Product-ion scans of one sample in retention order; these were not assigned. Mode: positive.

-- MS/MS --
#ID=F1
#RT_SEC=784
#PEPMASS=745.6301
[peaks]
- 184.0726 <16>
- 439.3812 <10>
- 461.3618 <7>
- 462.3652 <3>
- 467.4088 <4>
- 489.3771 <3>
- 608.5711 <3>
- 629.5305 <3>
- 743.5685 <3>
- 745.6302 <100>

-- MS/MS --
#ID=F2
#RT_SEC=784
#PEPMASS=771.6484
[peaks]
- 155.1468 <3>
- 184.0744 <21>
- 467.4122 <9>
- 487.3797 <3>
- 489.3958 <2>
- 493.4278 <5>
- 515.3927 <2>
- 571.4696 <3>
- 577.5175 <4>
- 578.5192 <2>
- 599.5110 <3>
- 600.4988 <2>
- 633.5778 <3>
- 769.5897 <2>
- 771.6472 <100>

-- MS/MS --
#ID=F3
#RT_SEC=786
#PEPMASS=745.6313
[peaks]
- 184.0743 <16>
- 439.3765 <12>
- 461.3592 <7>
- 467.4103 <4>
- 468.4159 <4>
- 489.3918 <2>
- 607.5690 <6>
- 629.5487 <3>
- 743.5717 <3>
- 745.6320 <100>

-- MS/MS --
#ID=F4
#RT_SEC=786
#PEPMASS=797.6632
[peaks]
- 120.9667 <4>
- 146.9857 <3>
- 184.0746 <16>
- 493.4279 <10>
- 495.4378 <3>
- 515.4000 <7>
- 517.4317 <4>
- 519.4423 <4>
- 603.5369 <4>
- 612.5637 <4>
- 659.5955 <5>
- 736.5604 <11>
- 737.5558 <5>
- 795.6345 <10>
- 797.6627 <100>

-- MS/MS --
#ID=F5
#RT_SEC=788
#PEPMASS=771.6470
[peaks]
- 184.0737 <100>
- 185.0768 <4>
- 467.4098 <4>
- 468.4172 <2>
- 489.3921 <4>
- 493.4244 <3>
- 515.4086 <2>
- 577.5194 <3>
- 599.4963 <2>
- 633.5798 <6>
- 634.5911 <2>
- 769.5947 <3>
- 771.6472 <78>

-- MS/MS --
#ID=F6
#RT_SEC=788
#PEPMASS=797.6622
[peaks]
- 86.0969 <2>
- 120.9668 <1>
- 123.1157 <1>
- 124.9998 <2>
- 146.9830 <12>
- 155.1436 <1>
- 164.0088 <4>
- 184.0740 <38>
- 185.0771 <2>
- 313.2775 <1>
- 493.4233 <6>
- 494.4307 <4>
- 495.4442 <4>
- 515.4052 <5>
- 516.4100 <1>
- 517.4160 <2>
- 519.4401 <2>
- 603.5337 <2>
- 604.5416 <1>
- 612.5685 <24>
- 613.4766 <3>
- 613.5693 <11>
- 614.5799 <2>
- 615.5398 <1>
- 626.5229 <1>
- 633.5618 <1>
- 656.5603 <1>
- 659.6009 <10>
- 660.6021 <5>
- 736.5599 <29>
- 737.5660 <16>
- 738.5637 <3>
- 739.5234 <3>
- 753.5388 <2>
- 795.6307 <26>
- 797.6620 <100>

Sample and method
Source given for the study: food metagenome
Mass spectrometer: maXis
Method: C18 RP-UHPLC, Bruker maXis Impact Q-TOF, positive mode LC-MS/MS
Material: food and beverage
Extract: ethanol
Title: Global Foodomics dataset 3500
